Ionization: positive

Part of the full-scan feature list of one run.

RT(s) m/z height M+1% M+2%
934 357.258 1.8e1 - -
934 644.616 3.7e1 - -
934 165.992 3.3e1 - -
934 498.509 3.1e1 - -
934 628.570 2.7e1 - -
934 663.656 2.5e1 - -
934 704.717 2.3e1 - -
934 629.581 1.9e1 - -
934 470.469 1.8e1 - -
934 102.085 1.5e1 - -
935 578.563 7.2e1 - -
935 624.640 5.0e1 - -
935 512.521 4.4e1 - -
935 664.661 4.1e1 - -
935 605.586 3.6e1 - -
935 508.279 3.4e1 - -
935 617.583 2.5e1 - -
935 495.470 2.1e1 - -
935 618.598 5.5e1 - -
935 602.561 4.9e1 - -
935 145.958 4.7e1 - -
935 474.316 3.3e1 - -
935 142.987 2.2e1 - -
936 630.588 4.9e1 - -
936 508.482 3.8e1 - -
936 542.564 2.2e1 - -
936 449.263 2.2e1 - -
936 716.705 1.7e1 - -
936 676.680 3.6e1 - -
936 688.668 3.2e1 - -
936 429.403 3.1e1 - -
936 480.454 2.4e1 - -
936 626.557 2.0e1 - -
936 671.624 1.8e1 - -
936 543.202 1.5e1 - -
936 496.295 1.4e1 - -
937 563.536 3.8e1 - -
937 539.547 3.5e1 - -
937 408.354 1.9e1 - -
937 244.882 1.6e1 - -
937 424.365 1.2e1 - -
937 580.212 1.2e1 - -
937 522.502 5.7e1 54 -
937 650.649 4.7e1 - -
937 509.486 3.1e1 - -
937 617.420 3.1e1 - -
937 625.574 1.7e1 - -
937 256.915 1.5e1 - -
937 452.410 1.4e1 - -
938 647.623 3.3e1 - -
938 570.590 2.6e1 - -
938 540.547 5.6e1 - -
938 534.504 5.0e1 - -
938 512.513 4.7e1 - -
938 186.985 4.0e1 - -
938 284.915 3.2e1 - -
938 618.411 1.6e1 - -
938 575.386 1.5e1 - -
938 681.707 1.2e1 - -
939 562.535 6.7e1 - -
939 609.612 3.6e1 - -
939 619.591 3.4e1 - -
939 182.193 2.3e1 - -
939 547.495 2.0e1 - -
939 550.539 7.1e1 - -
939 568.582 5.5e1 - -
939 607.600 4.5e1 - -
939 186.981 3.8e1 - -
939 494.459 3.4e1 - -
939 518.473 3.0e1 - -
939 506.472 2.7e1 - -
939 138.982 2.4e1 - -
940 648.645 4.6e1 - -
940 635.625 3.9e1 - -
940 614.557 3.5e1 - -
940 314.276 3.4e1 - -
940 691.686 2.2e1 - -
940 728.706 2.1e1 - -
940 514.537 1.8e1 - -
940 401.283 1.8e1 - -
940 112.517 6.5e1 - -
940 624.627 6.1e1 - -
940 582.601 5.9e1 - -
940 102.127 1.6e1 - -
941 638.660 5.2e1 - -
941 565.553 4.6e1 - -
941 625.653 3.0e1 - -
941 520.480 2.9e1 - -
941 547.506 2.0e1 - -
941 114.018 1.9e1 - -
941 357.263 1.8e1 - -
941 712.691 1.6e1 - -
941 706.729 2.0e1 - -
941 102.509 1.3e1 - -
942 550.536 7.0e1 - -
942 662.652 4.7e1 - -
942 429.401 4.1e1 - -
942 549.519 3.5e1 - -
942 575.533 3.1e1 - -
942 669.610 2.2e1 - -
942 101.011 2.2e1 - -
942 492.460 2.1e1 - -
942 391.293 1.6e1 - -
942 609.606 4.1e1 - -
942 607.593 3.8e1 - -
942 686.649 2.9e1 - -
942 601.538 2.3e1 - -
942 103.956 2.2e1 - -
942 443.324 1.4e1 - -
943 592.582 7.2e1 - -
943 650.656 5.5e1 - -
943 365.268 4.3e1 - -
943 546.502 3.9e1 - -
943 541.205 2.9e1 - -
943 470.469 2.2e1 - -
943 696.625 2.1e1 - -
943 468.457 1.9e1 - -
943 542.445 1.6e1 - -
943 574.525 5.0e1 - -
943 642.586 3.8e1 - -
943 572.519 3.6e1 - -
943 666.666 3.4e1 - -
943 449.275 1.8e1 - -
944 548.517 5.8e1 - -
944 595.591 4.3e1 - -
944 678.675 3.8e1 - -
944 496.491 3.8e1 39 -
944 146.980 3.8e1 - -
944 508.490 3.5e1 - -
944 142.988 2.6e1 - -
944 535.498 2.5e1 - -
944 544.501 1.8e1 - -
944 167.990 1.4e1 - -
944 551.533 4.3e1 - -
944 623.616 3.8e1 - -
944 569.589 2.5e1 - -
944 842.519 1.5e1 - -
945 604.573 6.9e1 55 -
945 540.547 6.8e1 - -
945 606.600 6.7e1 - -
945 594.602 6.4e1 - -
945 644.605 4.9e1 - -
945 577.545 4.2e1 - -
945 541.214 2.5e1 - -
945 141.984 6.4e1 - -
945 646.625 5.2e1 - -
945 591.555 4.1e1 - -
945 505.249 3.5e1 - -
945 597.620 2.5e1 - -
945 714.654 2.0e1 - -
945 514.528 1.7e1 - -
945 114.015 1.6e1 - -
945 531.357 1.2e1 - -
946 648.634 5.9e1 - -
946 616.584 5.8e1 - -
946 596.608 5.7e1 - -
946 586.525 3.8e1 - -
946 614.547 3.5e1 - -
946 928.249 2.2e1 - -
946 112.084 1.2e1 - -
946 651.653 4.8e1 - -
946 223.988 3.7e1 - -
946 186.983 3.6e1 - -
946 115.964 2.7e1 - -
946 693.703 2.2e1 - -
946 507.473 1.9e1 - -
947 568.576 6.6e1 - -
947 553.554 4.8e1 - -
947 407.331 4.6e1 - -
947 413.266 4.4e1 - -
947 539.537 4.3e1 - -
947 652.655 4.1e1 - -
947 621.608 3.6e1 - -
947 520.488 3.4e1 - -
947 284.915 2.4e1 - -
947 472.480 1.3e1 - -
947 588.537 5.2e1 - -
947 676.677 4.8e1 - -
947 512.507 4.5e1 - -
947 623.628 4.1e1 - -
947 572.495 3.4e1 - -
947 589.553 3.3e1 - -
947 607.431 3.1e1 - -
947 681.594 2.0e1 - -
947 719.733 1.5e1 - -
947 533.356 1.2e1 - -
948 634.634 5.9e1 - -
948 574.533 5.4e1 - -
948 616.574 5.3e1 - -
948 605.584 4.3e1 - -
948 546.503 4.2e1 - -
948 615.553 3.9e1 - -
948 678.691 3.9e1 - -
948 603.558 3.7e1 - -
948 525.515 3.4e1 - -
948 506.461 2.9e1 - -
948 684.629 2.7e1 - -
948 519.474 2.2e1 - -
948 667.583 1.5e1 - -
948 610.624 6.3e1 - -
